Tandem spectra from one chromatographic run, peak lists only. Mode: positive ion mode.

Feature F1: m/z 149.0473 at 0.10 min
80.9856:79 105.0308:96 125.9567:100 130.0820:75

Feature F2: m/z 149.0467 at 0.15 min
102.9660:16 105.0299:100 108.0536:17 130.0792:24

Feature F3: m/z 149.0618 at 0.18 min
105.0297:100 106.0370:18 109.0594:11

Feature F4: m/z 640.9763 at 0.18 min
311.0916:16 337.1191:26 361.0107:12 428.8966:16 435.0876:13 451.7130:12 485.1415:14 495.1584:17 506.7883:21 517.9984:12 521.0074:15 522.0065:27 554.8853:21 565.1682:15 581.8453:16 602.0160:100 603.0146:15 605.2286:16

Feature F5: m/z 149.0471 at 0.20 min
105.0300:100 131.9972:13

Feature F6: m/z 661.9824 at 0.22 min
90.9699:3 108.9808:4 158.9600:3 226.9515:3 363.8536:4 460.8135:6 474.8560:3 478.8228:4 481.8009:3 490.7717:3 494.8818:4 500.8364:4 512.8029:4 530.8073:5 532.8080:5 538.2877:4 548.7358:4 551.7881:3 552.7865:3 559.8277:6 564.8595:4 566.0140:5 567.7693:4 569.8463:4 571.8008:4 579.2684:4 589.8085:5 590.8326:3 593.7439:5 595.7412:4 596.2514:4 596.7717:4 603.3033:4 622.0247:14 659.9852:100 661.9860:11

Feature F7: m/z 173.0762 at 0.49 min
74.9352:4 84.9536:6 107.9487:2 109.0608:3 109.9533:4 114.9628:2 123.9447:6 125.9546:3 125.9887:4 128.9463:11 129.0875:3 130.9644:4 131.9443:5 132.8989:4 138.0370:5 146.9583:16 148.9739:4 149.9354:3 150.0096:3 152.0079:5 154.9648:4 163.0336:4 167.9659:2 173.0759:100

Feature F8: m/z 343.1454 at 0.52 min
105.0355:15 135.0343:7 163.0724:100 165.0786:8 222.0440:6 231.1291:7 249.9347:9 282.9094:10 283.0858:7 325.0248:7 329.0443:10 333.4053:5 341.2381:11

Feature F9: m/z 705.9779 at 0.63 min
245.9298:3 314.9552:2 365.1330:6 367.0411:3 388.3434:3 393.0795:5 393.9752:3 409.0643:4 419.8825:2 448.9243:5 477.9013:2 515.1186:3 538.0163:3 545.9109:2 562.0133:3 562.8192:4 573.0487:3 582.8217:3 590.0388:3 597.8542:3 602.0282:6 609.2996:2 622.0350:8 644.0089:100 644.0730:7 645.0108:21 645.9027:4 646.0061:5 646.0383:4 648.4634:3 652.5865:3 679.9726:3 686.4623:3 705.9822:23

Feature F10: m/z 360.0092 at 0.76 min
105.0284:16 115.9536:6 163.0728:100 195.0145:7 197.1366:10 257.0892:10 276.9528:6 287.9463:7 314.9290:7 332.2162:7

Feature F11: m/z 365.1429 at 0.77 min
105.0308:89 133.0839:71 251.0821:61 268.9840:64 282.8806:93 306.9480:86 316.8954:57 321.9588:64 326.9732:100 359.1175:57

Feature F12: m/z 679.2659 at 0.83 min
129.0424:5 287.9434:4 307.1084:4 337.1054:70 338.1093:20 348.2200:8 365.1331:100 365.1762:8 366.1452:27 366.9769:4 368.3773:4 388.8651:4 420.9857:6 432.3169:6 502.1034:8 524.8879:6 550.1497:8 556.8634:6 562.1212:5 562.8963:5 579.8260:7 641.0059:6

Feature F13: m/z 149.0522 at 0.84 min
75.0489:20 84.0371:12 84.9537:25 105.0306:100 122.0052:13 132.0030:20 132.0987:14 138.0269:20 138.0620:18 140.9918:18

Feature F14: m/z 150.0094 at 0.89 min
105.0290:100 107.0822:29 116.9700:27 127.0291:29 137.0555:32 141.9493:29 150.0082:50

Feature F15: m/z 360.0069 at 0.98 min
105.0288:8 163.0754:100 164.0763:12 165.0727:7 232.0676:6 284.9127:5 289.0305:7 294.0199:5 306.9319:5 313.9781:8 325.0179:5 331.0135:10

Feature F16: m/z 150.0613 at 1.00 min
89.0567:32 98.9989:16 105.0303:49 131.9928:18 135.0236:22 150.0631:100

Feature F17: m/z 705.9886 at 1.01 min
82.9388:2 254.9232:2 353.0122:3 357.8124:3 365.1330:11 367.1321:3 398.9771:3 438.8352:3 446.9995:3 463.0101:2 469.0454:4 517.9924:3 528.8233:4 529.8616:2 534.8953:4 602.0160:5 602.0785:3 621.5457:3 622.0543:2 633.4465:2 640.9955:4 643.9093:2 644.0086:100 644.1048:4 645.0117:19 645.2576:3 645.9937:2 646.0739:3 681.0270:2 687.0170:3 697.9595:2

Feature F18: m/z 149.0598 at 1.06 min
105.0299:21 106.0316:5 119.0710:2 130.0857:3 135.0466:3 149.0573:100

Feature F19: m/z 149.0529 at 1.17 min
84.9558:18 102.9635:11 105.0289:100 120.0114:17 130.0046:13 131.9978:18 146.0399:14

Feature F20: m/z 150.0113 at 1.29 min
97.9878:23 105.0279:100 131.9989:69 150.0116:91

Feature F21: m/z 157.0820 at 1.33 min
78.9907:8 81.0275:8 106.9868:15 125.0015:15 127.0035:7 128.9487:8 133.0508:9 133.9748:6 138.0869:6 139.0330:6 139.0958:6 142.9763:7 146.9638:6 157.0798:100

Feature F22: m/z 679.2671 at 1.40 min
337.1037:47 339.1471:5 365.1341:100 366.1393:10 373.0386:8 473.3973:10 524.8365:5 553.0956:6 558.0138:5 560.7879:5 602.0106:5 622.0262:15 629.6756:5

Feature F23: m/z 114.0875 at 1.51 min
90.9433:5 114.0876:100

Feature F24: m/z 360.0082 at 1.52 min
107.0352:8 163.0192:5 163.0739:100 261.1131:10 272.0825:6 273.0769:12 306.9989:15 312.9026:6 316.9374:5 317.9384:8 333.2440:8 344.8994:9 349.0041:21 350.3697:8 352.9128:6

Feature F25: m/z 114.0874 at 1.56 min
86.0539:11 108.9476:3 112.0719:3 114.0874:100

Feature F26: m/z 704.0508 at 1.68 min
273.9753:5 285.0839:7 365.0877:4 365.1374:14 371.2203:7 471.9162:9 478.8250:5 485.9482:7 534.7926:4 602.0248:9 603.4428:4 621.9968:5 622.0443:6 643.9312:4 644.0076:100 644.3821:5 645.0258:14 647.3591:4 675.2177:5

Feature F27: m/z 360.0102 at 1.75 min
163.0750:100 177.0365:8 179.0673:8 245.0788:7 256.0055:5 265.9486:8 271.0893:11 277.1791:6 280.0555:14 290.0652:8 303.1842:8 306.9346:8 314.9502:11 331.2144:8 332.8654:6 338.9156:8 340.9383:7

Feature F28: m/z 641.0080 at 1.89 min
315.1209:9 333.9363:17 334.0986:16 348.8867:9 350.9581:13 397.8408:17 407.0389:15 435.9768:9 453.9124:16 478.0045:17 487.5805:27 488.0593:11 507.8675:15 508.3066:15 538.0142:11 553.9554:10 561.0358:11 562.0112:11 582.0369:13 582.9127:11 602.0182:100 620.9146:9 622.0237:18 639.3159:23 641.0076:15

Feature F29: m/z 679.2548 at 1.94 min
115.0335:9 139.0877:5 325.9532:5 337.1046:50 338.1002:15 339.1162:10 342.9620:7 356.9655:5 363.1830:5 363.2324:5 365.1399:100 366.1438:12 370.9807:8 412.9135:5 423.9229:7 425.0052:5 430.9125:5 451.8994:13 452.8402:7 456.7834:5 459.8481:5 460.9843:5 468.9011:5 490.9265:7 491.8495:5 512.9250:6 513.0091:10 536.9984:5 542.1874:5 579.0215:7 583.9261:8 629.9711:9 641.0047:7

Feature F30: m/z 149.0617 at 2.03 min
102.9689:25 105.0278:100

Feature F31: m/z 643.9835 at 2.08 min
149.0594:33 155.1032:28 273.0257:33 326.0956:41 334.0799:44 336.8874:37 357.7020:27 361.1611:29 364.3797:28 371.9650:25 375.8537:29 381.0637:37 391.0937:25 391.9771:28 407.0640:39 449.0958:35 455.9874:31 460.9815:32 472.8685:43 474.2985:25 477.8813:29 482.9756:25 486.9601:56 487.0158:23 508.8408:37 524.2935:44 524.8433:35 551.9736:33 565.7371:31 573.1817:32 582.0129:32 602.0233:100 603.0270:51 640.9872:88 641.4853:33 642.0029:36

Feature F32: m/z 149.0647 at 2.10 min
84.9542:32 105.0309:100 106.8715:20 120.9900:44 135.0972:38 146.0407:30

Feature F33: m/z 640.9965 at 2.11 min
239.2330:23 247.0870:20 265.9456:19 275.1481:18 349.0060:28 359.2500:20 365.1390:17 372.8826:19 394.0992:26 435.1687:27 461.1094:19 471.9237:18 496.1184:22 497.9443:23 506.0098:34 511.0192:28 514.9355:35 534.8139:18 536.1030:22 540.0067:38 542.0016:16 542.9989:16 546.8878:20 601.9368:31 602.0186:70 609.3683:27 619.9542:20 641.0058:100

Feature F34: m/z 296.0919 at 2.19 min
162.0376:8 181.0487:6 183.1328:7 237.1423:6 261.1422:8 268.0569:15 296.0919:100

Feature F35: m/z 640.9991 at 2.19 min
149.0567:12 315.1164:17 318.9102:12 330.1316:16 351.0367:16 365.1381:10 384.2069:10 399.0750:19 485.0615:11 485.1271:14 485.9709:11 488.0490:20 490.9632:11 508.9747:14 540.7731:10 542.7205:18 547.0844:13 557.0862:11 566.0319:14 573.0725:18 595.0029:14 602.0247:100 603.0378:11 609.3083:13 611.6822:12 622.0238:15 623.0279:14 633.2935:10 640.9977:62

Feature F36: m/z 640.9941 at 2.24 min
274.9818:17 307.0428:15 310.9156:21 324.1763:16 337.0979:18 395.9632:24 421.0455:15 436.4249:19 439.4260:22 443.0541:15 451.1993:15 451.8241:18 455.9828:19 460.8675:19 470.0913:15 492.9453:14 494.9763:20 497.9306:15 503.9398:15 509.9358:15 528.1061:16 540.0049:19 576.9084:26 582.0032:45 584.8586:17 594.9873:15 602.0180:100 602.9452:17 603.0158:21 603.0938:21 607.5068:14 619.6886:14 625.1992:16 625.7607:15 638.1425:18

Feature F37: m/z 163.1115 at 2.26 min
96.0050:34 107.0217:48 117.9265:39 119.0405:71 127.0904:68 132.9651:38 137.0497:32 139.9804:32 144.0042:55 149.0600:29 151.0656:39 160.0472:54 160.0703:57 163.1121:100

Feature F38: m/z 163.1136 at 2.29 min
97.9871:31 105.0298:100 118.0220:46 123.9418:23 140.0575:55 149.0598:36 149.1335:31 151.0629:83

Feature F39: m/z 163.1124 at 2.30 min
84.9583:12 95.0055:27 105.0265:23 118.0301:23 127.0883:8 128.0347:14 131.0540:10 134.9795:7 135.0381:13 136.9719:7 137.0517:52 137.0977:8 138.0442:10 140.0529:9 142.8544:14 142.9199:14 148.8486:7 149.0630:100 151.0386:16 151.0627:48 153.0816:12 153.9477:11 160.0669:19 163.1127:54

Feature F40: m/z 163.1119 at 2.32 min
102.0107:19 105.0271:92 107.0122:21 112.9647:18 128.0486:100 135.0394:41 137.0501:93 137.1567:18 138.9557:19 140.0556:25 145.0862:24 149.0587:47 150.0627:31 151.0595:29 152.9852:26

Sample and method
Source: Homo sapiens
Instrument: maXis
Study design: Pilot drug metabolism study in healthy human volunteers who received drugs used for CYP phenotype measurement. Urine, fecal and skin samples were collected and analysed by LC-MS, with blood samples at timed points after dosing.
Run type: standard
Title: DrugMetabolism
